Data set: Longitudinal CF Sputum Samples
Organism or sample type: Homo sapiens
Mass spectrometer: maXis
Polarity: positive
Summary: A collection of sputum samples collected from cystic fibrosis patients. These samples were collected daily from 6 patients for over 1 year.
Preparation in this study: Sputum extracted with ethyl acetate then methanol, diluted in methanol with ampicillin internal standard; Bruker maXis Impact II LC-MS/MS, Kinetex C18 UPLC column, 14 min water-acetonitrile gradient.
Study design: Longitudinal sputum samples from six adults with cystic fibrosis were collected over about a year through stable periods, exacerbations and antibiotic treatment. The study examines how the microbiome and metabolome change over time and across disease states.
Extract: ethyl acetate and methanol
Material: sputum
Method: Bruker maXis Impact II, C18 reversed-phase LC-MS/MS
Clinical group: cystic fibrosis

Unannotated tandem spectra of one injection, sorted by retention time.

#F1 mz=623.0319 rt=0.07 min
vs [> 60 %]: 623.0289
s [25–60 %]: 540.0016 / 478.0004 / 558.0125

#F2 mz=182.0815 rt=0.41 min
vs [> 60 %]: 91.0580 / 107.0509
s [25–60 %]: 119.0512 / 136.0760
m [5–25 %]: 95.0526 / 77.0417 / 123.0462 / 103.0574 / 118.0653 / 92.0610 / 108.0530
w [≤ 5 %]: 94.0437

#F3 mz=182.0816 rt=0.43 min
vs [> 60 %]: 91.0576
s [25–60 %]: 107.0515
m [5–25 %]: 95.0522 / 119.0512 / 123.0475 / 136.0782 / 92.0604 / 108.0551
w [≤ 5 %]: 77.0437 / 109.0675 / 118.0672 / 117.0615 / 134.0616 / 96.0571 / 137.0835 / 94.0457

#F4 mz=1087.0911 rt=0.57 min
vs [> 60 %]: 922.0082
m [5–25 %]: 923.0143 / 166.0891
w [≤ 5 %]: 120.0840

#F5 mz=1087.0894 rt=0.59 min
vs [> 60 %]: 922.0062
m [5–25 %]: 923.0132 / 166.0877
w [≤ 5 %]: 924.0229 / 120.0787 / 198.0830

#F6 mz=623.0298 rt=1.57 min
vs [> 60 %]: 540.0008 / 623.0312
s [25–60 %]: 477.9913 / 541.0092 / 393.9648 / 558.0160 / 540.0429 / 168.0685
m [5–25 %]: 374.0172 / 286.9606 / 440.9203 / 505.9395 / 331.9466 / 486.9352 / 560.0259 / 374.9460 / 413.9727 / 558.8583

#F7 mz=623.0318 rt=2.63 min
vs [> 60 %]: 539.9971
s [25–60 %]: 623.0315 / 477.9879 / 558.0133 / 559.0174 / 353.9460 / 331.9504 / 359.1292
m [5–25 %]: 620.8390 / 115.0906 / 541.5504 / 373.9595 / 393.9716 / 394.9842 / 420.0480 / 476.9864 / 379.1553 / 425.1248

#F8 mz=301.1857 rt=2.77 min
vs [> 60 %]: 272.1331 / 84.0860
s [25–60 %]: 129.1035 / 213.0854 / 120.0844 / 141.1058 / 200.1565 / 140.0844
m [5–25 %]: 157.1064 / 289.1649 / 183.1254 / 112.0902 / 254.1149 / 155.0817 / 197.1631 / 143.1172 / 241.1315 / 86.0983

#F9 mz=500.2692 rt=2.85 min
vs [> 60 %]: 500.2705 / 369.1779
s [25–60 %]: 129.1049 / 240.1321
m [5–25 %]: 351.1640 / 84.0838 / 203.1055 / 460.2355 / 454.2639 / 243.1328 / 183.1511 / 260.1902 / 229.1527 / 185.0925 / 136.0804 / 461.2367 / 223.1131 / 425.1955

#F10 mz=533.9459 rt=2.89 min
vs [> 60 %]: 203.1032 / 231.0954
s [25–60 %]: 129.1017
m [5–25 %]: 301.1109 / 217.1173 / 136.0746 / 183.1477 / 531.2628 / 229.1547 / 433.2489 / 278.1501 / 325.1887 / 355.1751 / 533.9429 / 183.0776 / 532.2416 / 173.0916 / 226.1497

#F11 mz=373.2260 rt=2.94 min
vs [> 60 %]: 129.1041 / 201.1230
s [25–60 %]: 240.1335
m [5–25 %]: 110.0744 / 136.0786 / 158.1190 / 260.1947 / 84.0832 / 115.0904 / 156.1041 / 286.1374 / 173.1289 / 315.1639 / 245.1839 / 120.0836 / 371.2299 / 243.1738 / 215.1347

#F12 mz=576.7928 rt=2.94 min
vs [> 60 %]: 576.7899
s [25–60 %]: 321.1783
m [5–25 %]: 460.2398 / 245.0740 / 348.1642 / 574.7995 / 575.2884 / 201.0818 / 396.2209 / 574.2736 / 503.7130 / 129.1071 / 120.0868 / 345.1437 / 229.1205 / 295.1783 / 217.0794 / 231.0999

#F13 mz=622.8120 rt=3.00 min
vs [> 60 %]: 203.1051
s [25–60 %]: 244.0927 / 620.3044 / 231.0948 / 172.0720 / 621.3005 / 465.2276 / 120.0833 / 129.1050 / 464.7195 / 391.1952 / 436.1874 / 416.6956 / 521.7604 / 230.1591 / 579.2841 / 279.1406 / 580.6196

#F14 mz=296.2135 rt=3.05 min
vs [> 60 %]: 158.1178 / 116.0734 / 120.0832
s [25–60 %]: 84.0845 / 86.0995 / 110.0757 / 296.2123 / 129.1036 / 98.0992 / 238.1765 / 130.0905 / 159.1255
m [5–25 %]: 136.0919 / 85.0682 / 212.1412 / 123.0879 / 256.1853 / 122.1085

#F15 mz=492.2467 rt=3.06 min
vs [> 60 %]: 230.1146
s [25–60 %]: 343.1966
m [5–25 %]: 263.1411 / 129.1038 / 231.1139 / 119.0826 / 230.0771 / 202.1194 / 195.0738 / 197.1253 / 344.1926 / 490.2686 / 183.1111 / 201.0841 / 215.1329 / 264.1407 / 259.1006 / 414.1612

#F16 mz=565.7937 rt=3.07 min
vs [> 60 %]: 565.7913
s [25–60 %]: 187.1059 / 226.1198
m [5–25 %]: 129.1046 / 303.1467 / 155.0831 / 563.8380 / 166.0868 / 239.1171 / 557.8026 / 508.2823 / 240.1048 / 229.1529 / 562.8080 / 279.1350 / 316.1136 / 185.0950 / 421.3936

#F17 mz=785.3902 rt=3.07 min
vs [> 60 %]: 785.3901
m [5–25 %]: 669.2736 / 767.3315 / 783.3537 / 625.8079 / 782.3248 / 215.1420 / 783.4292 / 636.0246 / 671.2823 / 585.2766 / 670.3003 / 782.3610 / 781.4059 / 641.2693 / 783.0462 / 577.8467 / 722.5971

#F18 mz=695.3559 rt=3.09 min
vs [> 60 %]: 695.3541
m [5–25 %]: 215.1384 / 588.2925 / 692.3881 / 692.3339 / 481.2169 / 384.1808 / 693.3515 / 588.7883 / 678.3000
w [≤ 5 %]: 636.8148 / 399.1945 / 464.2135 / 229.1617 / 693.4125 / 261.0850 / 356.1456 / 569.2941

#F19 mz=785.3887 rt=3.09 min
vs [> 60 %]: 785.3853
s [25–60 %]: 669.2859
m [5–25 %]: 783.3829 / 782.4072 / 720.3850 / 782.3580 / 724.3315 / 760.3399 / 558.3047 / 414.1598 / 328.2256 / 641.2947 / 384.1263 / 552.7060 / 664.7421 / 687.5810 / 196.1097 / 332.1336

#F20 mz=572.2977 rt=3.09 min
vs [> 60 %]: 203.0998 / 464.7179
s [25–60 %]: 229.1553 / 456.2100 / 129.1020 / 243.1305 / 410.2122 / 507.2689 / 231.0981 / 185.0937 / 338.1916 / 337.6851 / 115.0886 / 217.1173 / 328.2220 / 313.1861 / 201.1199 / 458.7302

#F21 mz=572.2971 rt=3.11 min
vs [> 60 %]: 464.7234 / 203.1016 / 507.2658 / 416.1919 / 337.6897 / 129.1013
s [25–60 %]: 456.2000 / 543.2723 / 447.2001 / 229.1540 / 442.2350 / 572.2998 / 313.1801 / 328.2230 / 507.7645 / 231.0949 / 465.2246 / 197.1312

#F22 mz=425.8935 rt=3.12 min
vs [> 60 %]: 215.1379 / 399.2343 / 110.0743 / 381.2200
s [25–60 %]: 129.1041 / 378.1365 / 267.1074 / 239.1079 / 221.1040 / 253.1619
m [5–25 %]: 396.1496 / 229.1556 / 354.1709 / 199.1081 / 201.1199 / 136.0785 / 225.1202 / 423.2285

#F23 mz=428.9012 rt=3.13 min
vs [> 60 %]: 129.1052
s [25–60 %]: 217.0869 / 110.0743
m [5–25 %]: 381.2242 / 136.0782 / 133.0662 / 226.1581 / 274.1545 / 420.2166 / 338.1468 / 132.0823 / 215.1373 / 197.1275 / 229.1480 / 366.7203 / 399.2309 / 250.1193 / 216.1401

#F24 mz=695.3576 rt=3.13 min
vs [> 60 %]: 695.3575
m [5–25 %]: 481.2068 / 384.1865 / 588.2925 / 215.1409 / 693.3477 / 544.2967 / 565.2979 / 300.1444 / 482.2065 / 439.2294 / 110.0729 / 693.3076
w [≤ 5 %]: 636.8030 / 574.2851 / 585.7011 / 101.0750 / 580.7742

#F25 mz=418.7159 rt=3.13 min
vs [> 60 %]: 187.1445
s [25–60 %]: 120.0831 / 136.0757 / 110.0731 / 142.1221 / 143.1178 / 197.1295
m [5–25 %]: 159.0751 / 188.1442 / 86.0996 / 201.1230 / 183.1476 / 187.0723 / 155.0789 / 231.0948 / 115.0901 / 102.0578 / 385.2264

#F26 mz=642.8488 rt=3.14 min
vs [> 60 %]: 642.8469
m [5–25 %]: 129.1035 / 641.3385 / 292.1659 / 640.7960 / 463.2652 / 640.3393 / 275.1423 / 526.2943 / 497.7653 / 362.1396 / 101.0797 / 640.2775 / 199.1455 / 358.1564 / 213.0847 / 231.0990 / 482.2488

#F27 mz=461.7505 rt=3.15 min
vs [> 60 %]: 461.7495
s [25–60 %]: 201.1238 / 357.2162 / 314.6716 / 136.0759 / 371.2131 / 404.2373 / 182.0816
m [5–25 %]: 215.1390 / 459.3078 / 216.1374 / 299.7069 / 357.7232 / 150.0575 / 438.7451 / 165.0544 / 231.1006 / 110.0738

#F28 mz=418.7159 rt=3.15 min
vs [> 60 %]: 187.1446
m [5–25 %]: 201.1203 / 120.0810 / 143.1225 / 215.1393 / 322.1902 / 157.1317 / 129.1059 / 229.1527 / 172.0737 / 185.1068 / 240.1357 / 136.0781 / 305.1669 / 195.0806 / 110.0756 / 197.1307 / 353.1638

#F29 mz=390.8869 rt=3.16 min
vs [> 60 %]: 129.1048
s [25–60 %]: 136.0772 / 120.0839 / 127.0886 / 167.0874 / 281.1273 / 247.1388 / 173.1286 / 274.1516 / 124.0872 / 263.1127 / 211.1422 / 120.0679 / 201.1217 / 84.0832 / 102.0562 / 130.1091 / 86.1013

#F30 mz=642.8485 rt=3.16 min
vs [> 60 %]: 642.8499
s [25–60 %]: 362.1334
m [5–25 %]: 129.1018 / 461.2019 / 641.3413 / 526.2966 / 226.1178 / 229.1566 / 517.7818 / 462.2059 / 578.8071 / 514.2993 / 640.3489 / 476.7623 / 133.0599 / 292.1660 / 432.1711 / 299.1686

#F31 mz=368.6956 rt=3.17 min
vs [> 60 %]: 240.1349 / 129.1053
s [25–60 %]: 215.1377 / 84.0847 / 173.0944 / 294.1796
m [5–25 %]: 243.1335 / 102.0573 / 86.1003 / 277.1551 / 166.0853 / 155.0843 / 222.1256 / 251.1501 / 197.1285 / 157.1071 / 110.0725 / 139.0890

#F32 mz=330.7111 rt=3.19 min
vs [> 60 %]: 136.0789 / 129.1042
s [25–60 %]: 143.1199 / 120.0828 / 285.2027
m [5–25 %]: 174.1325 / 149.0580 / 268.1786 / 240.1395 / 84.0885 / 91.0590 / 157.1072 / 119.0511 / 137.0731 / 183.1448 / 113.0740 / 138.1295 / 110.0731

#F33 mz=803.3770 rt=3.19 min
vs [> 60 %]: 803.3808 / 668.2902 / 472.2774
s [25–60 %]: 686.2926 / 415.2546 / 555.2045 / 129.1024 / 442.2301 / 416.2536 / 559.3099 / 669.2811
m [5–25 %]: 650.6049 / 658.3021 / 297.1548 / 126.0596 / 424.2145 / 784.3321 / 298.1685

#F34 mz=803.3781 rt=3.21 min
vs [> 60 %]: 803.3802 / 668.2875 / 686.2909 / 415.2514 / 559.3068
s [25–60 %]: 555.1999 / 669.2853 / 414.2344 / 573.2187 / 371.1160 / 311.1324 / 442.2249 / 337.1866
m [5–25 %]: 355.1961 / 416.2572 / 424.2238 / 242.1138 / 801.3965

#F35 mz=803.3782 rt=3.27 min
vs [> 60 %]: 668.2845 / 415.2527 / 803.3755 / 686.2964
s [25–60 %]: 555.2014 / 472.2791 / 559.3087 / 424.2185 / 573.2146 / 669.2893 / 658.3035
m [5–25 %]: 640.2865 / 311.1358 / 337.1869 / 298.1743 / 687.3054 / 650.2732 / 355.1932

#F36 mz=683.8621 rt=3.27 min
vs [> 60 %]: 683.8622
m [5–25 %]: 471.2556 / 674.3709 / 681.3595 / 129.1089 / 682.3207 / 675.3591 / 229.1564 / 676.3465 / 618.3212
w [≤ 5 %]: 197.1344 / 483.2084 / 674.8539 / 568.2998 / 563.8299 / 219.1075 / 369.1849 / 499.7966

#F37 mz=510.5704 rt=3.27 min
vs [> 60 %]: 217.1364
s [25–60 %]: 136.0773 / 244.0915 / 201.1227 / 172.1147
m [5–25 %]: 215.1383 / 129.1087 / 187.1073 / 120.0826 / 185.0930 / 233.0998 / 458.2640 / 216.1324 / 229.1161 / 110.0741 / 217.0827 / 294.1763 / 281.1499

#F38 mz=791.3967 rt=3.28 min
vs [> 60 %]: 435.1910
s [25–60 %]: 286.1753 / 791.3945 / 357.2103 / 436.1890
m [5–25 %]: 642.3419 / 173.0936 / 268.1284 / 506.2293 / 417.1788 / 197.1323 / 185.0882 / 312.1882 / 459.2185 / 789.3915 / 771.4317 / 157.0987 / 251.1096

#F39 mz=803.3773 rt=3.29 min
vs [> 60 %]: 803.3761 / 415.2531 / 686.2943 / 668.2867
s [25–60 %]: 559.3090 / 573.2109 / 669.2841 / 687.2997 / 472.2744 / 555.2020 / 337.1832
m [5–25 %]: 424.2202 / 640.2960 / 442.2352 / 298.1759 / 371.1179 / 658.2986 / 651.2806

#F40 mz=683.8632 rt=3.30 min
vs [> 60 %]: 683.8599
s [25–60 %]: 471.2555
m [5–25 %]: 674.3666 / 472.2666 / 229.1497 / 682.3445 / 473.2545 / 681.3251 / 538.3328 / 548.2666 / 325.1786 / 567.7955 / 681.8579 / 570.2620 / 566.3345 / 470.3029 / 678.8512 / 675.8514

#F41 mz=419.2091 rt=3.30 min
vs [> 60 %]: 187.1436 / 120.0820 / 166.0880
s [25–60 %]: 129.1036 / 284.1215 / 307.6772 / 199.1799 / 86.0993 / 172.0751
m [5–25 %]: 201.1197 / 243.1351 / 132.0821 / 171.1110 / 301.1139 / 130.1063 / 183.1506 / 102.0573 / 354.6523

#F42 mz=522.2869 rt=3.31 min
vs [> 60 %]: 185.1281 / 136.0772
s [25–60 %]: 157.1338 / 215.1392 / 317.1912 / 279.1353 / 243.1322 / 157.0961 / 129.1051 / 399.2189 / 398.7189 / 277.1132 / 229.1203 / 219.1423
m [5–25 %]: 120.0848 / 258.1143 / 338.1638 / 263.1015

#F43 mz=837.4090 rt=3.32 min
vs [> 60 %]: 837.4063
s [25–60 %]: 820.3865 / 623.2742
m [5–25 %]: 672.3353 / 323.1739 / 441.1646 / 794.4035 / 624.2743 / 415.1961 / 821.3826 / 629.3184 / 655.2921 / 386.2050 / 515.2355 / 187.1437 / 306.1411 / 424.1582 / 516.2449

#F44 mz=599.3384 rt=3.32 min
vs [> 60 %]: 397.2061 / 284.1252 / 599.3370 / 486.2547
s [25–60 %]: 203.1048 / 369.2076 / 215.1403 / 398.2115 / 510.2918 / 243.1346 / 129.1037
m [5–25 %]: 202.0829 / 120.0840 / 482.2966 / 522.2438 / 229.1584 / 256.1250 / 110.0734

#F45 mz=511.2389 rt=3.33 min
vs [> 60 %]: 136.0770
s [25–60 %]: 171.0764
m [5–25 %]: 120.0826 / 295.1620 / 251.1037 / 189.0900 / 217.0830 / 129.1062 / 110.0769 / 199.0674 / 233.0970 / 490.7858 / 197.1300 / 396.1906 / 195.1069 / 226.1175 / 399.1580 / 249.1246

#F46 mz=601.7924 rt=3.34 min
vs [> 60 %]: 203.1026 / 599.3406
s [25–60 %]: 229.1534
m [5–25 %]: 120.0823 / 350.1745 / 601.7870 / 599.8382 / 487.2550 / 230.1620 / 430.1565 / 201.1209 / 343.1637 / 398.2137 / 486.2507 / 359.1125 / 136.0776 / 302.2056 / 217.1185

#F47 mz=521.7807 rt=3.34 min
vs [> 60 %]: 136.0769
s [25–60 %]: 398.7147 / 201.1212 / 462.2515 / 229.1543 / 448.2532 / 521.7787 / 129.1043 / 229.1129 / 277.1117 / 133.0880 / 462.7506 / 440.2536 / 185.1306 / 120.0819 / 231.1060 / 412.7186 / 219.1386

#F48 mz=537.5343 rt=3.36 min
vs [> 60 %]: 215.1379 / 284.1320 / 129.1015 / 525.2948 / 201.1213 / 129.0701 / 136.0760 / 229.1529
s [25–60 %]: 382.8845 / 203.1021 / 245.1284 / 120.0834 / 231.1070 / 277.1187 / 535.8152 / 404.7249 / 172.1116 / 464.2679

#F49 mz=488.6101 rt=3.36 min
vs [> 60 %]: 245.0749 / 244.0927
s [25–60 %]: 120.0839 / 356.1897 / 243.1098 / 201.1205 / 217.0820 / 171.1147
m [5–25 %]: 143.1188 / 247.1065 / 187.1052 / 215.1356 / 227.0709 / 188.0732 / 205.0974 / 185.0958 / 242.1507 / 294.1456

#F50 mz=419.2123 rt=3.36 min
vs [> 60 %]: 249.1262
s [25–60 %]: 143.1179 / 187.1467 / 120.0828 / 171.1148 / 166.0870 / 150.0580 / 129.1048
m [5–25 %]: 127.0533 / 201.1251 / 136.0745 / 200.1371 / 300.1609 / 245.1826 / 226.1544 / 159.0954 / 307.6740 / 141.1014

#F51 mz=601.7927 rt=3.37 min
vs [> 60 %]: 203.1026 / 599.3386 / 229.1526
s [25–60 %]: 284.1302 / 215.1431 / 601.7947
m [5–25 %]: 171.1168 / 343.1591 / 461.7462 / 86.1007 / 486.2532 / 237.1276 / 201.1214 / 243.1288 / 372.1766 / 244.1368 / 469.2424 / 546.2711

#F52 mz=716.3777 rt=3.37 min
vs [> 60 %]: 716.3750
m [5–25 %]: 713.3921 / 714.4030 / 415.2446 / 473.2178 / 231.0918 / 500.2782 / 244.0944 / 714.3491 / 215.1366 / 472.2376 / 712.3231 / 663.6998 / 356.1913 / 638.8873 / 432.1688 / 463.7263 / 429.2501

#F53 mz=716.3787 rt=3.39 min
vs [> 60 %]: 716.3754
m [5–25 %]: 714.3815 / 229.1533 / 486.2551 / 712.8602 / 635.3461 / 701.3467 / 713.3716 / 570.2880 / 714.4391 / 714.8224 / 714.2838 / 582.3464 / 145.0621 / 702.3344 / 531.9352 / 675.3288 / 421.2015

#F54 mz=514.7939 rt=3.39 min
vs [> 60 %]: 514.7935
s [25–60 %]: 458.2499
m [5–25 %]: 286.1751 / 201.1200 / 86.1002 / 506.2899 / 512.3126 / 458.7536 / 136.0712 / 225.1282 / 369.1785 / 185.1324 / 286.1477 / 256.0907 / 256.1258 / 110.0716 / 197.1277 / 400.7366

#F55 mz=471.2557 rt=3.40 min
vs [> 60 %]: 229.1548 / 136.0772 / 215.1407
s [25–60 %]: 201.1215 / 389.7210 / 229.1164 / 228.1345 / 187.1095
m [5–25 %]: 471.2494 / 159.0936 / 129.1050 / 230.0766 / 343.1595 / 110.0737 / 209.0942 / 243.1320 / 120.0844 / 86.1039

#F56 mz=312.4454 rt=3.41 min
vs [> 60 %]: 242.1973 / 156.0776 / 270.1935 / 110.0737
s [25–60 %]: 157.1093 / 225.1711 / 86.0992 / 129.1042 / 284.1227 / 200.1405 / 187.0713 / 112.0895 / 183.1487
m [5–25 %]: 155.0836 / 231.1270 / 120.0824 / 159.0763 / 269.2091

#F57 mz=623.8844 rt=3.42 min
vs [> 60 %]: 623.8821 / 622.0300
s [25–60 %]: 156.0778
m [5–25 %]: 622.3436 / 229.1216 / 621.3256 / 614.8708 / 132.1042 / 284.1719 / 263.1393 / 378.1957 / 249.1315 / 136.0784 / 280.1664 / 215.1378 / 502.2452
w [≤ 5 %]: 362.1750 / 504.2434

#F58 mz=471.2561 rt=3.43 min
vs [> 60 %]: 136.0758
s [25–60 %]: 389.7270 / 129.1038 / 439.2628
m [5–25 %]: 471.2561 / 201.1225 / 390.2228 / 246.1391 / 281.1223 / 317.1899 / 132.0822 / 209.1056 / 229.1148 / 124.0897 / 331.1847 / 451.2258 / 170.0605 / 200.1389

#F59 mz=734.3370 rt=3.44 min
vs [> 60 %]: 734.3335
s [25–60 %]: 732.3705
m [5–25 %]: 731.3500 / 731.4214 / 673.3808 / 730.9011 / 702.3481 / 730.4044 / 129.1061 / 600.2764 / 624.8858 / 102.0594 / 342.1559 / 465.2287 / 725.3249 / 243.1321 / 571.3061 / 719.5436

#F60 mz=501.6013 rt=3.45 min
vs [> 60 %]: 110.0734 / 197.1283
s [25–60 %]: 454.2438 / 493.2005 / 244.0964 / 216.0967 / 410.7114 / 328.2256
m [5–25 %]: 169.1339 / 331.1664 / 496.2459 / 86.1003 / 396.1467 / 329.2217 / 345.1655 / 129.1038 / 424.1453 / 465.2113
